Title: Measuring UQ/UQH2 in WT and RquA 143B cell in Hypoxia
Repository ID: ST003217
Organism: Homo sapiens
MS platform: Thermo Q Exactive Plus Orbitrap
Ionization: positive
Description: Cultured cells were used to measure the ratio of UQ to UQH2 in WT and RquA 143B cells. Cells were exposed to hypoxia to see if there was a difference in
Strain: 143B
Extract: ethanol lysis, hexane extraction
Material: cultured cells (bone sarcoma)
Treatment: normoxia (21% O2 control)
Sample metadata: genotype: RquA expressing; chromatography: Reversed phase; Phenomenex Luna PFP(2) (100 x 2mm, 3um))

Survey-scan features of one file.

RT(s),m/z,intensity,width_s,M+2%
244,679.513,3.7e4,2,-
244,609.583,3.7e4,6,-
245,664.508,4.2e4,1,-
245,878.685,3.8e4,4,-
245,648.492,3.4e4,4,-
245,830.666,4.0e4,1,-
245,847.625,4.1e4,4,-
245,760.871,4.1e4,13,-
245,606.554,8.4e4,7,-
245,664.520,3.7e4,1,-
245,726.520,3.8e4,3,-
245,888.673,3.4e4,4,-
246,608.573,8.7e4,2,-
246,643.654,5.1e4,6,-
246,627.623,4.9e4,4,-
246,750.644,9.6e4,2,-
246,845.671,3.4e4,5,-
246,866.667,6.2e4,5,-
246,648.386,1.0e5,1,-
246,664.469,3.3e4,2,-
247,627.626,4.6e4,2,-
247,916.722,3.6e4,3,-
247,868.665,1.0e5,4,-
247,791.626,8.6e4,4,-
247,926.655,3.9e4,1,-
247,777.536,3.7e4,1,-
247,934.628,9.7e4,2,-
247,910.626,4.1e4,1,-
248,750.619,6.9e4,1,-
248,731.558,5.7e4,1,-
248,853.678,4.3e4,4,-
248,891.692,4.5e4,3,-
248,627.529,5.0e4,2,-
248,969.662,4.5e4,2,-
248,896.663,3.9e4,4,-
248,756.556,9.0e4,9,-
248,740.534,6.0e4,1,-
248,882.625,4.4e4,1,-
249,672.511,4.0e4,1,-
249,870.539,1.4e5,1,15
249,710.595,1.2e5,2,-
249,945.620,1.2e5,1,-
249,602.470,4.4e4,1,-
249,948.638,3.6e4,1,-
249,603.459,3.6e4,1,-
249,922.639,4.9e4,2,-
249,731.562,4.1e4,2,-
250,816.693,1.7e5,1,-
250,894.651,1.6e5,3,-
250,605.537,1.1e5,1,-
250,702.538,7.8e4,1,-
250,918.688,5.6e4,3,-
250,944.696,1.1e5,2,-
250,817.662,7.8e4,2,-
250,701.575,4.3e4,5,-
250,828.681,3.6e4,6,-
250,803.533,1.9e5,1,-
250,678.557,1.7e5,1,-
250,804.560,1.4e5,1,-
250,602.593,1.0e5,8,-
250,606.631,8.1e4,10,-
250,618.621,6.7e4,10,-
250,945.698,6.3e4,2,-
250,788.900,6.0e4,7,-
250,920.670,5.9e4,2,-
250,852.686,4.7e4,3,-
250,635.653,4.4e4,11,-
250,613.883,4.1e4,1,-
250,613.391,3.4e4,1,-
250,803.540,1.7e5,1,-
250,605.552,8.7e4,1,-
250,629.548,6.7e4,1,-
250,646.635,4.0e4,3,-
251,952.707,5.0e4,2,35
251,627.631,4.9e4,8,-
251,882.653,3.9e4,2,-
251,730.610,9.1e4,1,-
251,702.526,4.2e4,2,-
251,646.644,3.7e4,3,-
252,915.604,1.0e5,2,18
252,896.544,4.7e4,1,-
252,966.632,4.6e4,1,-
252,631.364,7.8e4,2,-
252,664.466,4.0e4,3,-
252,648.384,3.6e4,2,-
252,678.001,3.3e4,8,-
252,752.580,8.0e4,1,-
252,884.553,3.7e4,1,-
252,856.524,4.4e4,3,-
253,751.555,3.3e4,6,-
253,603.455,9.2e4,3,-
253,938.666,8.1e4,2,-
253,736.570,7.4e4,7,-
253,781.566,5.5e4,1,-
253,603.965,6.9e4,8,-
253,730.557,6.3e4,1,-
253,750.556,3.6e4,1,-
253,619.455,3.5e4,4,-
253,660.421,1.9e5,1,-
253,791.608,4.2e4,2,-
253,749.426,5.1e4,1,-
253,736.041,3.7e4,9,-
253,851.664,3.4e4,3,-
254,962.674,1.1e5,2,27
254,730.546,7.0e4,6,-
254,950.635,6.2e4,1,-
254,955.568,6.0e4,1,58
254,757.557,4.2e4,4,-
254,637.360,3.9e4,1,-
254,603.535,3.8e4,2,-
254,943.618,3.3e4,3,-
254,709.561,4.6e4,1,-
254,660.666,4.5e4,8,-
254,680.476,4.4e4,7,-
254,662.520,3.9e4,2,-
254,659.655,3.8e4,7,-
254,702.541,4.1e4,2,-
254,607.631,3.7e4,3,-
254,932.622,5.3e4,2,-
254,648.482,4.0e4,8,-
254,846.615,3.5e4,4,-
254,603.458,8.5e4,5,-
254,741.481,4.7e4,1,-
254,967.625,4.6e4,2,-
254,707.021,3.5e4,9,-
254,632.985,9.3e4,8,-
255,629.624,1.0e5,4,-
255,788.882,7.5e4,10,-
255,678.499,6.9e4,4,-
255,602.605,6.6e4,2,-
255,646.633,3.9e4,1,-
255,682.568,3.5e4,2,-
255,623.385,5.3e4,1,-
255,664.548,4.7e4,1,-
255,767.512,7.8e4,1,-
255,917.594,4.0e4,2,-
256,790.618,1.2e5,2,-
256,662.509,5.5e4,7,-
256,922.679,1.2e5,2,24
256,677.475,8.6e4,2,-
256,629.637,8.1e4,1,-
256,928.639,6.7e4,2,-
256,805.595,4.9e4,2,-
256,723.532,3.6e4,2,-
256,727.432,6.8e4,2,-
256,722.562,4.9e4,1,-
256,927.636,1.4e5,2,-
256,804.588,8.9e4,2,-
256,642.521,3.6e4,1,-
257,607.490,1.7e5,2,13
257,790.606,1.1e5,1,-
257,627.533,9.9e4,1,-
257,603.541,6.4e4,2,-
257,791.585,5.0e4,5,-
257,617.511,3.5e4,3,-
257,827.529,3.4e4,1,-
257,628.540,6.8e4,1,-
257,722.580,5.0e4,4,-
257,826.671,4.6e4,2,-
257,611.508,4.1e4,1,-
257,856.565,3.4e4,3,-
257,628.640,1.5e5,2,-
257,602.524,1.4e5,2,-
257,664.448,4.3e4,2,-
257,656.498,4.0e4,1,-
257,657.500,3.5e4,3,-
257,962.636,1.4e5,2,26
257,633.503,1.1e5,4,13
257,803.552,9.4e4,2,-
257,750.616,3.4e4,2,-
257,631.514,1.1e5,1,-
257,843.662,4.2e4,1,-
257,661.506,1.3e5,6,-
258,670.464,9.5e4,1,-
258,602.615,6.4e4,2,-
258,665.432,1.8e5,1,12
258,682.455,1.2e5,2,-
258,683.450,5.3e4,1,-
258,710.485,4.5e4,1,-
258,990.666,1.3e5,1,28
258,720.049,1.2e5,6,-
258,691.028,1.2e5,7,-
258,632.485,1.0e5,8,-
258,698.449,6.5e4,1,-
258,994.717,9.5e4,7,-
258,681.414,5.6e4,1,-
258,728.516,5.3e4,2,-
258,757.656,4.8e4,1,-
258,765.534,1.6e5,2,-
258,629.552,7.3e4,1,-
258,730.579,6.1e4,1,-
258,664.452,4.8e4,4,-
259,813.581,1.9e5,2,-
259,647.421,9.8e4,2,-
259,954.723,9.4e4,7,28
259,714.542,5.2e4,6,-
259,602.597,1.0e5,3,-
259,736.577,6.8e4,5,-
259,660.679,4.2e4,3,-
259,644.634,3.4e4,7,-
259,846.621,7.7e4,2,-
259,625.512,4.8e4,1,-
259,938.675,4.4e4,3,-
259,647.623,3.6e4,4,-
259,741.555,3.4e4,4,-
259,695.445,1.9e5,1,-
259,791.654,1.1e5,2,-
259,782.659,1.0e5,2,-
259,712.466,9.4e4,1,-
259,629.632,9.4e4,3,-
259,943.627,7.1e4,2,-
259,601.520,5.8e4,2,-
259,764.637,5.5e4,4,-
259,600.517,5.1e4,2,-
259,713.457,5.0e4,1,-
259,947.722,3.7e4,8,-
259,791.549,3.7e4,1,-
259,668.432,3.5e4,1,-
260,839.615,7.4e4,1,-
260,861.628,6.0e4,1,-
260,856.563,3.5e4,3,-
260,603.611,3.5e4,2,-
260,804.637,1.8e5,3,-
260,764.533,8.5e4,2,-
260,605.469,5.2e4,1,-
260,626.518,5.0e4,2,-
260,631.492,3.6e4,2,-
260,829.704,5.2e4,3,-
260,969.654,4.1e4,3,-
260,776.233,1.8e5,2,-
260,777.234,1.5e5,1,40
260,724.505,1.1e5,2,-
260,725.519,6.5e4,1,-
260,701.428,5.1e4,2,-
260,749.068,1.1e5,5,-
260,666.640,9.7e4,3,-
260,851.678,3.6e4,5,-
261,627.417,5.6e4,2,-
261,627.534,5.2e4,2,-
261,604.453,4.1e4,2,-
261,664.626,1.3e5,3,-
261,778.579,8.4e4,1,-
261,862.645,4.4e4,1,-
261,605.546,4.0e4,4,-
261,777.588,1.3e5,5,-
261,667.642,4.4e4,3,-
261,975.751,3.4e4,5,-
261,629.625,1.0e5,2,-
261,828.696,9.5e4,3,-
261,807.109,8.0e4,3,-
261,638.621,5.7e4,10,-
261,760.855,3.5e4,2,-
261,612.165,3.4e4,2,40
261,795.544,1.4e5,1,-
261,686.610,4.2e4,4,-
261,725.554,1.5e5,2,17
261,836.127,5.3e4,5,-
261,791.574,4.0e4,1,-
262,603.526,5.5e4,3,-
262,711.436,6.5e4,1,-
262,635.523,3.4e4,2,-
262,602.602,7.5e4,3,-
262,778.641,6.8e4,1,-
262,751.568,1.7e5,2,-
262,752.562,1.1e5,2,-
262,796.633,1.8e5,1,-
262,765.517,6.1e4,3,-
262,815.589,2.0e5,2,-
262,831.586,3.9e4,1,-
263,817.621,5.8e4,2,-
263,722.609,3.9e4,3,-
263,678.498,4.7e4,4,-
263,843.656,3.6e4,2,-
263,803.676,3.3e4,2,-
263,861.627,5.2e4,2,-
263,813.612,4.8e4,4,-
263,841.614,7.4e4,2,-
263,659.545,4.2e4,2,-
263,804.602,4.2e4,1,-
263,664.493,3.5e4,1,-
263,763.598,1.5e5,4,-
263,640.640,1.3e5,24,-
263,626.626,1.0e5,23,-
263,629.635,9.7e4,4,-
263,842.649,7.4e4,2,-
263,788.880,5.8e4,2,-
263,738.526,4.8e4,3,-
263,728.524,4.6e4,6,-
263,643.657,4.6e4,1,-
263,660.665,3.9e4,5,-
263,856.573,3.9e4,3,-
264,865.151,4.1e4,4,-
264,627.419,9.4e4,3,-
264,609.584,4.1e4,6,-
264,863.678,4.0e4,2,-
264,643.667,3.5e4,1,-
264,711.437,3.6e4,2,-
265,790.605,1.1e5,1,-
265,647.422,1.5e5,2,-
265,813.686,7.5e4,1,-
265,694.458,4.3e4,2,-
265,677.422,4.3e4,1,-
266,662.611,5.1e4,5,-
266,649.400,8.4e4,1,-
266,695.457,3.4e4,1,-
266,855.743,1.1e5,1,-
266,663.453,9.5e4,3,-
266,883.775,6.9e4,1,-
266,680.473,3.9e4,1,-
266,857.742,3.8e4,1,-
266,684.590,8.9e4,1,-
266,884.767,3.9e4,1,-
266,739.842,8.4e4,1,-
266,602.599,8.2e4,1,-
266,857.579,5.3e4,1,-
266,677.497,5.1e4,1,-
266,644.603,6.9e4,2,-
266,685.565,6.1e4,2,-
266,677.508,3.6e4,1,-
267,625.576,1.0e5,2,-
267,655.567,5.5e4,2,-
267,876.669,4.9e4,2,-
267,664.557,1.1e5,1,-
267,607.256,8.9e4,2,-
267,891.681,8.7e4,1,-
267,830.662,6.9e4,1,-
267,876.656,4.1e4,2,-
267,635.526,4.1e4,2,-
267,615.407,8.6e4,1,-
267,651.645,7.7e4,0,-
267,639.512,3.9e4,2,-
267,633.509,1.0e5,3,-
267,615.497,4.1e4,1,-
267,846.619,1.2e5,1,-
267,737.566,1.0e5,2,-
267,830.679,1.0e5,2,-
267,894.696,9.6e4,2,-
267,657.638,4.5e4,1,-
267,947.736,4.5e4,1,-
267,890.670,1.5e5,6,-
267,784.288,9.5e4,2,-
267,733.419,4.0e4,1,-
267,847.633,7.4e4,2,-
267,607.558,5.6e4,5,-
267,728.549,1.7e5,1,-
267,602.597,8.2e4,1,-
267,751.549,8.0e4,2,-
267,929.663,7.7e4,4,-
267,895.691,6.5e4,2,-
267,656.639,6.1e4,2,-
267,618.616,6.0e4,3,-
267,889.685,5.9e4,0,-
267,955.708,5.1e4,2,-
267,910.628,4.9e4,1,-
268,623.618,1.7e5,3,-
268,725.562,1.2e5,4,-
268,891.687,1.0e5,2,-
268,637.483,7.2e4,1,-
268,676.500,6.3e4,2,-
268,683.215,4.3e4,1,-
268,664.639,3.9e4,1,-
268,731.560,1.2e5,6,-
268,874.660,7.4e4,4,-
268,758.284,7.3e4,1,-
268,733.453,5.2e4,1,-
268,672.596,4.9e4,3,-
268,634.511,4.8e4,3,-
268,968.709,1.0e5,2,-
268,867.658,7.2e4,2,-
268,854.677,5.7e4,1,-
268,729.537,8.5e4,1,-
268,919.708,6.5e4,2,-
268,760.304,5.5e4,1,-
268,888.671,5.5e4,1,-
268,701.571,4.7e4,1,-
268,746.298,4.7e4,2,-
268,916.680,7.8e4,2,-
268,677.502,5.0e4,2,-
268,973.746,1.3e5,4,-
268,702.527,1.2e5,1,-
268,892.685,9.6e4,3,-
268,657.517,4.1e4,1,-
268,878.698,7.8e4,3,-
268,868.685,1.6e5,6,-
268,832.909,1.4e5,1,-
268,841.644,1.2e5,4,-
268,810.993,7.5e4,2,-
268,758.851,7.4e4,3,-
268,833.815,5.2e4,1,-
268,759.680,3.5e4,1,-
268,688.510,3.5e4,1,-
269,738.521,1.6e5,3,-
269,892.675,9.0e4,1,-
269,751.551,8.0e4,3,-
269,866.667,1.4e5,6,-
269,828.672,1.4e5,4,-
269,995.715,1.2e5,4,-
269,867.658,8.3e4,3,-
269,888.660,6.2e4,1,-
269,633.522,4.0e4,1,-
